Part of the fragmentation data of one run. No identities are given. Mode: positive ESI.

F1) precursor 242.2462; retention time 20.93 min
    57.0241[12]
    84.9470[5]
    86.0206[6]
    88.0424[97]
    97.0446[3]
    100.1287[10]
    102.0119[100]
    107.1301[2]
    109.0263[7]
    112.0647[10]
    114.0986[5]
    116.1052[23]
    134.9937[10]
    144.1319[18]
    149.0840[13]
    149.8608[2]
    153.1527[8]
    158.1766[19]
    170.1468[6]
    172.1400[10]
    187.2373[7]
    205.1041[11]
    208.2217[4]
    223.7771[11]
    224.7913[7]

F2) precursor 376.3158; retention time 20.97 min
    209.1288[1]
    293.1849[2]
    302.1852[2]
    314.1439[2]
    316.1602[6]
    320.1103[1]
    334.1740[1]
    358.2510[1]
    376.3171[100]

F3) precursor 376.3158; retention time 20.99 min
    146.9767[3]
    223.0108[3]
    279.0992[3]
    316.2006[10]
    320.3823[4]
    321.0522[100]
    358.2457[4]
    359.2574[3]

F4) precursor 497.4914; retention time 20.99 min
    95.9066[5]
    104.1064[37]
    133.9277[5]
    144.1030[5]
    184.0728[100]
    185.0767[21]
    302.1382[5]
    302.1583[4]
    351.2894[9]
    364.0157[12]
    365.0182[9]
    380.1457[6]
    409.3290[18]
    441.1757[9]
    479.3331[16]
    481.0395[16]

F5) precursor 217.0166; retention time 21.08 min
    59.0534[2]
    104.9629[2]
    111.0961[12]
    114.9539[5]
    119.0206[11]
    121.0371[4]
    129.1005[3]
    131.1092[4]
    133.0839[38]
    135.0357[5]
    147.1012[51]
    148.9919[5]
    155.0618[66]
    156.9216[100]
    157.9694[17]
    158.9491[4]
    161.1353[40]
    170.0655[4]
    171.0116[5]
    172.9715[91]
    174.1491[2]
    175.1152[34]
    175.9642[23]
    181.0764[6]
    189.1279[10]
    199.0558[89]

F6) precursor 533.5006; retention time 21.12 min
    237.2245[2]
    245.2204[7]
    254.2473[36]
    263.2322[13]
    280.2253[100]
    515.4660[6]
    516.5472[3]
    525.0618[2]

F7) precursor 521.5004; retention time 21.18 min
    242.2095[16]
    245.2155[6]
    263.2715[13]
    280.2314[100]
    461.4465[2]
    503.4906[6]
    504.4030[5]

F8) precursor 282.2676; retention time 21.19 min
    246.2286[63]
    247.2321[74]
    264.2386[56]
    265.2423[100]
    266.0189[73]

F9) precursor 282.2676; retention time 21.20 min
    185.1412[2]
    222.2574[4]
    246.2593[46]
    247.2271[4]
    264.2685[100]
    265.2133[11]

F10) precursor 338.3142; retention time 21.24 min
    109.0524[5]
    123.1424[12]
    142.1472[5]
    170.0309[6]
    172.0232[7]
    186.0676[8]
    198.0616[7]
    212.0483[22]
    224.0964[8]
    226.0994[35]
    237.1379[6]
    240.0411[18]
    242.1485[14]
    253.2073[7]
    254.1503[14]
    265.1443[8]
    266.2666[17]
    268.2940[12]
    277.2816[5]
    278.2222[21]
    279.2437[6]
    282.1639[37]
    296.1987[25]
    302.3220[10]
    310.2346[13]
    320.2706[100]
    322.2405[8]
    336.3315[11]

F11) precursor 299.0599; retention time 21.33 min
    160.1101[100]
    169.1153[18]
    280.2997[9]

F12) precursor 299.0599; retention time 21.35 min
    95.0879[6]
    137.1000[7]
    179.0534[4]
    197.2213[8]
    199.0844[17]
    201.0782[5]
    211.1486[9]
    221.1316[8]
    225.1733[12]
    227.1198[4]
    237.1246[4]
    239.2246[18]
    240.2326[14]
    243.2045[8]
    245.1875[4]
    253.1974[18]
    254.2393[5]
    257.1483[12]
    261.7263[4]
    263.2040[23]
    264.2692[25]
    267.2310[6]
    271.2434[14]
    280.2695[24]
    281.2265[100]
    282.2391[33]
    283.0152[68]
    290.3272[5]

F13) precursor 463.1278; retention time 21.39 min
    109.1011[4]
    161.0361[7]
    163.0514[10]
    174.0996[4]
    176.9918[5]
    177.0674[5]
    177.9954[4]
    179.0468[6]
    193.0617[42]
    211.0725[5]
    246.9352[3]
    257.0331[100]
    318.2395[15]
    342.1759[6]
    348.7424[4]
    351.2754[4]
    403.3201[4]
    405.3321[32]
    418.2383[9]
    419.2421[65]
    420.2491[11]
    421.8337[3]
    445.3639[7]
    463.1258[7]

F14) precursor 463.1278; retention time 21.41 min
    180.9880[5]
    193.0780[8]
    196.9631[8]
    256.9768[89]
    309.2494[8]
    318.2505[11]
    319.3106[8]
    323.2658[7]
    342.2251[6]
    351.3184[7]
    361.3444[8]
    375.3154[10]
    389.4093[6]
    401.2415[20]
    402.3359[7]
    403.2726[32]
    405.3697[64]
    407.3920[13]
    417.4184[6]
    418.3369[11]
    419.2864[64]
    420.3093[21]
    421.3742[9]
    427.3697[10]
    444.3656[32]
    445.3688[100]
    446.2685[38]
    447.2699[5]

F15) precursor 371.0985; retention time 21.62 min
    116.9677[2]
    149.0445[7]
    195.0357[16]
    266.9984[94]
    268.9777[4]
    281.0504[12]
    285.0090[100]
    299.0610[5]
    339.0376[5]
    355.0688[100]

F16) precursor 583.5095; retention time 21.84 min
    219.0826[32]
    280.1705[8]
    304.2715[21]
    341.2487[8]
    342.2274[8]
    349.1582[7]
    443.4220[14]
    455.3134[9]
    460.3591[68]
    465.4313[10]
    467.5018[8]
    483.3411[25]
    485.3749[7]
    486.3132[10]
    493.0493[8]
    498.3432[24]
    499.3406[25]
    519.1197[8]
    521.5413[17]
    522.4267[11]
    523.2766[41]
    525.3373[18]
    540.3212[9]
    541.3047[9]
    547.2881[13]
    565.2667[81]
    566.3140[32]
    583.5046[100]

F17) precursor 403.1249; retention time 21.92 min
    111.0274[4]
    123.1163[6]
    135.0794[3]
    137.1309[3]
    149.0592[9]
    162.0586[3]
    178.0550[3]
    195.1353[4]
    226.1105[3]
    255.1201[5]
    273.1857[10]
    283.2621[100]
    284.2659[21]
    291.1949[19]
    335.2291[3]
    342.1749[18]
    342.2188[3]
    343.1799[33]
    347.1446[5]
    358.8813[3]
    361.1904[4]
    378.0348[3]
    385.2135[4]
    385.3112[4]

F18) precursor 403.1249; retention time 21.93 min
    109.0623[4]
    149.0311[7]
    171.0665[35]
    213.1170[6]
    217.0901[5]
    223.1805[4]
    255.0809[8]
    257.2066[4]
    271.1565[4]
    273.0685[21]
    283.2414[100]
    284.3214[20]
    291.1340[21]
    300.2699[6]
    301.2240[9]
    327.3084[5]
    329.2598[16]
    333.2979[5]
    342.3089[16]
    343.2277[70]
    344.3144[6]
    345.2775[7]
    347.1098[14]
    357.2334[7]
    375.4097[9]
    384.4402[11]
    385.3141[67]
    386.4051[6]

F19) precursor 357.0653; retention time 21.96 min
    266.9983[10]
    267.9985[15]
    268.9953[26]
    270.9733[1]
    285.0087[11]
    286.0092[17]
    287.0061[27]
    338.3387[1]
    340.0375[1]
    341.0343[2]
    357.0666[100]

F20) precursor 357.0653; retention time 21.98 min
    231.1674[3]
    266.9356[27]
    267.9475[26]
    268.9485[100]
    269.8738[5]
    270.9659[5]
    283.0739[2]
    285.1758[3]
    286.0404[5]
    286.9856[18]
    297.2200[4]
    301.1842[2]
    310.2732[2]
    321.0612[2]
    339.3428[16]
    340.2529[2]
    341.0989[7]

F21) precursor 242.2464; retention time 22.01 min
    71.0376[4]
    88.1091[38]
    95.0932[6]
    99.9407[7]
    110.9914[5]
    116.0280[25]
    125.0783[16]
    128.1138[12]
    130.1606[7]
    140.1302[5]
    152.0989[4]
    154.1758[8]
    158.1216[9]
    165.0934[5]
    168.1868[4]
    172.0457[10]
    182.1476[22]
    183.1923[15]
    184.1494[12]
    187.2371[7]
    188.1205[5]
    195.1824[5]
    196.9610[5]
    206.1981[7]
    207.2258[21]
    214.2075[4]
    224.2024[100]
    225.2471[74]

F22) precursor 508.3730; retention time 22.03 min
    103.9974[100]
    124.9504[3]
    184.0626[8]
    240.1394[8]
    251.2267[3]
    325.3122[4]
    367.3061[4]
    406.2932[36]
    412.3690[3]
    420.5120[5]
    421.2436[55]
    422.9904[3]
    424.3198[7]
    426.2909[8]
    431.3487[5]
    434.4220[3]
    447.2542[36]
    448.4321[8]
    449.3669[11]
    450.1550[3]
    453.4067[5]
    463.3774[3]
    472.4412[5]
    473.5339[7]
    476.5497[3]
    489.5703[10]
    490.3635[41]
    491.3732[18]

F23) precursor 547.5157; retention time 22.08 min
    245.2126[8]
    263.2468[15]
    268.2721[39]
    280.2563[100]
    530.4236[3]

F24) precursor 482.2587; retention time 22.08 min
    104.1065[67]
    124.9994[3]
    167.9792[40]
    184.0727[20]
    421.2074[100]
    439.2175[5]
    482.2540[29]

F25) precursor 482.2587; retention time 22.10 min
    104.0585[12]
    167.9059[11]
    400.2580[3]
    421.2429[100]
    422.2555[13]
    424.2989[2]
    439.3612[5]
    447.4812[2]
    463.4956[5]
    464.3549[13]
    465.3755[16]

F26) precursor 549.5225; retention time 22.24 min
    245.1664[5]
    246.1801[8]
    247.2679[4]
    263.2124[9]
    264.2169[13]
    265.2564[9]
    268.2136[22]
    269.2353[42]
    270.2318[19]
    280.2181[58]
    281.2278[100]
    282.2328[60]
    444.3914[4]
    461.3174[4]
    462.3747[4]
    465.3059[3]
    486.2428[2]
    489.4430[7]
    491.5320[4]
    531.3821[21]
    532.4629[7]

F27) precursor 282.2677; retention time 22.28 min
    114.0938[2]
    135.9923[2]
    149.1064[2]
    150.0256[3]
    156.1643[2]
    157.0376[2]
    163.1656[2]
    166.1301[2]
    170.1060[2]
    171.1530[3]
    180.1276[2]
    184.1811[3]
    185.1188[3]
    222.1997[5]
    245.2247[3]
    246.2082[45]
    247.1952[27]
    263.2069[6]
    264.2083[100]
    265.1898[64]

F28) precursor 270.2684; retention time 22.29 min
    129.0668[2]
    150.0773[3]
    151.1496[3]
    157.1613[2]
    164.1738[3]
    179.1745[2]
    185.1417[2]
    186.2063[2]
    199.1557[2]
    200.1678[2]
    213.2244[2]
    233.1950[8]
    234.2350[12]
    235.2356[53]
    252.2365[21]
    253.2426[100]

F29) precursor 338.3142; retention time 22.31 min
    128.0606[4]
    155.1206[4]
    156.0253[5]
    170.1605[7]
    180.1009[6]
    185.9874[5]
    198.1574[4]
    200.0970[7]
    205.2059[8]
    212.0290[12]
    226.1624[8]
    240.2690[12]
    242.1055[14]
    249.2277[4]
    254.2235[18]
    264.2649[4]
    268.2702[9]
    270.2279[10]
    278.2773[11]
    280.2173[8]
    282.2550[13]
    295.3318[7]
    296.3636[28]
    302.3062[10]
    303.2815[26]
    320.3409[100]
    321.2646[92]
    323.0477[7]

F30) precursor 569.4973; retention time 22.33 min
    267.0536[10]
    302.2765[11]
    321.1791[9]
    337.2634[9]
    341.1816[9]
    409.3487[9]
    423.3557[9]
    430.9514[12]
    453.2639[13]
    465.3290[38]
    469.3061[12]
    481.3551[9]
    483.3277[87]
    484.3742[16]
    485.3230[9]
    488.3259[10]
    492.3363[12]
    495.3181[12]
    508.3477[9]
    509.2589[24]
    511.1092[32]
    526.1073[12]
    527.3646[9]
    547.1631[9]
    551.3568[100]
    552.3922[42]
    553.5237[26]
    560.9372[15]

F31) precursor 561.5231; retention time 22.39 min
    246.2265[8]
    247.2704[4]
    263.2978[7]
    264.3270[15]
    280.2627[51]
    281.2608[100]
    282.2722[52]
    427.3239[2]
    443.2674[4]
    461.4326[6]
    501.4385[6]
    503.4324[3]
    526.6361[6]
    543.5472[14]
    544.5572[20]
    561.5273[17]

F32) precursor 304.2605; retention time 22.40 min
    173.0959[11]
    174.0989[13]
    177.0904[5]
    184.0425[4]
    201.1268[100]
    202.1302[99]
    269.2261[6]
    287.2353[17]

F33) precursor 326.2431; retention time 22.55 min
    81.0878[3]
    109.0459[4]
    123.0319[6]
    151.1330[3]
    152.0530[6]
    166.0978[5]
    180.1725[4]
    191.1950[4]
    206.1763[3]
    251.0999[7]
    253.2943[5]
    266.2300[6]
    267.2074[14]
    268.1760[5]
    279.1575[3]
    280.1754[4]
    281.2617[4]
    282.2792[3]
    284.2747[6]
    290.1776[10]
    291.2180[8]
    294.3185[5]
    296.2873[4]
    298.2695[100]
    307.2831[11]
    308.2216[75]
    309.1914[17]
    326.2433[69]

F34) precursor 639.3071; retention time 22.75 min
    337.0231[5]
    338.0265[5]
    339.0275[3]
    393.0854[6]
    394.0887[11]
    395.0903[9]
    470.1200[3]
    471.1222[4]
    525.1814[2]
    526.1821[18]
    527.1844[36]
    582.2446[24]
    583.2468[100]
    639.3103[11]

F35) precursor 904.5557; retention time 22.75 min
    147.1164[4]
    239.0461[3]
    337.0228[22]
    393.0853[34]
    469.1159[10]
    525.1781[57]
    581.2412[100]
    637.3035[7]

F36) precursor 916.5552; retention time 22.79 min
    337.0241[2]
    393.0856[8]
    525.1798[19]
    581.2414[100]
    637.3030[31]

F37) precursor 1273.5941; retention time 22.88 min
    337.0230[5]
    393.0841[9]
    469.1068[4]
    525.1788[27]
    581.2408[100]
    637.3026[30]

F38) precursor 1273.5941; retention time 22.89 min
    469.1332[2]
    525.2043[14]
    581.2906[39]
    637.3575[100]

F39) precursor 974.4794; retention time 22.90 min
    222.1693[5]
    276.3231[5]
    505.5945[3]
    581.3767[6]
    637.3484[100]
    638.1813[9]
    645.5602[7]
    654.4173[32]
    655.5806[4]
    656.6000[12]
    659.3357[3]
    663.7851[3]
    676.6828[3]
    704.3812[5]
    715.5504[5]
    825.5566[8]
    826.6924[10]
    852.9558[10]
    956.0117[5]
    956.7463[6]

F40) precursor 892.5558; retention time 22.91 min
    256.2627[13]
    393.0850[6]
    525.1778[22]
    581.2410[100]
    637.3032[32]

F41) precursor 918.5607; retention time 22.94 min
    337.0233[3]
    393.0854[7]
    394.0889[5]
    395.0911[2]
    525.1781[12]
    526.1818[23]
    527.1843[15]
    581.2416[40]
    582.2444[100]
    583.2468[82]
    637.3041[9]
    638.3075[28]
    639.3103[32]

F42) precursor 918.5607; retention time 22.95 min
    280.2238[5]
    281.2285[4]
    582.3140[4]
    583.3336[3]
    637.5410[35]
    638.3963[93]
    639.2980[100]

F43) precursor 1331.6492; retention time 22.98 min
    639.3161[3]
    660.4949[19]
    683.5956[8]
    695.3107[15]
    753.4969[34]
    1012.5321[94]
    1013.2916[100]
    1048.8318[22]
    1194.5383[15]
    1217.8143[9]
    1244.4412[16]
    1247.3679[8]
    1269.7445[11]
    1270.9069[21]
    1273.4629[31]
    1274.1957[7]
    1309.9812[11]
    1312.8611[38]

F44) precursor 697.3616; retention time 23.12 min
    195.0369[2]
    525.1793[9]
    572.2870[2]
    577.5125[4]
    581.2412[100]
    599.5004[4]
    637.3036[78]
    659.2868[13]

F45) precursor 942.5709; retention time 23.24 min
    337.0223[2]
    393.0848[7]
    525.1776[23]
    581.2405[100]
    637.3024[31]

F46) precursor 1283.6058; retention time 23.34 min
    427.2615[10]
    505.2924[7]
    635.1825[7]
    647.6862[15]
    659.5564[27]
    660.4500[22]
    702.1342[17]
    793.6877[12]
    817.5016[7]
    828.5039[4]
    831.5974[5]
    867.8744[16]
    946.5502[22]
    964.1716[11]
    965.2812[38]
    965.9203[100]
    966.6376[90]
    1000.2529[6]
    1032.6326[11]
    1070.7554[4]
    1101.3423[15]
    1123.9666[16]
    1158.7045[34]
    1196.9714[10]
    1236.0126[13]
    1240.2401[5]
    1254.8967[17]
    1271.4580[43]

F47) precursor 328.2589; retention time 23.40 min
    225.1698[3]
    237.1603[2]
    250.9944[3]
    252.1815[4]
    253.2750[2]
    254.1394[3]
    255.1418[100]
    256.1436[38]
    267.1910[99]
    268.2375[15]
    273.1476[10]
    274.1170[5]
    282.2070[10]
    283.2879[4]
    286.2843[2]
    291.3031[4]
    292.3486[5]
    293.2169[4]
    300.2476[7]
    309.2420[68]
    310.2513[92]
    311.2517[18]

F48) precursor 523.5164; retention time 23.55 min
    104.1065[35]
    184.0727[100]
    258.1088[2]
    341.3044[2]
    506.3585[19]

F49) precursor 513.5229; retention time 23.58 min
    98.9369[4]
    111.9312[3]
    130.8268[4]
    183.8630[4]
    219.9566[3]
    256.2628[55]
    257.2658[100]
    258.2693[49]
    429.0633[3]

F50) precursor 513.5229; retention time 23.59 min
    256.2155[55]
    257.2296[100]
    258.2202[53]
    495.4855[2]

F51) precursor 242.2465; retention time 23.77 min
    70.0827[6]
    71.0110[4]
    72.9323[5]
    81.1089[4]
    88.0011[34]
    100.1039[4]
    102.0160[31]
    109.0684[6]
    116.0673[20]
    125.9685[12]
    127.9779[6]
    129.8845[9]
    135.0901[7]
    144.0793[9]
    150.0482[4]
    157.1393[9]
    158.1655[12]
    163.2021[3]
    165.1866[3]
    166.1955[4]
    177.1036[6]
    182.1657[6]
    186.2359[8]
    188.9733[4]
    200.2150[7]
    207.1899[14]
    224.1681[35]
    225.1192[100]

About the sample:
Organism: Homo sapiens
Acquired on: LTQ Orbitrap Velos
Method: lipidomics, positive mode
Material: Calu-3 2B4 cells
Treatment: mock infection
Time: 7 hours
Project: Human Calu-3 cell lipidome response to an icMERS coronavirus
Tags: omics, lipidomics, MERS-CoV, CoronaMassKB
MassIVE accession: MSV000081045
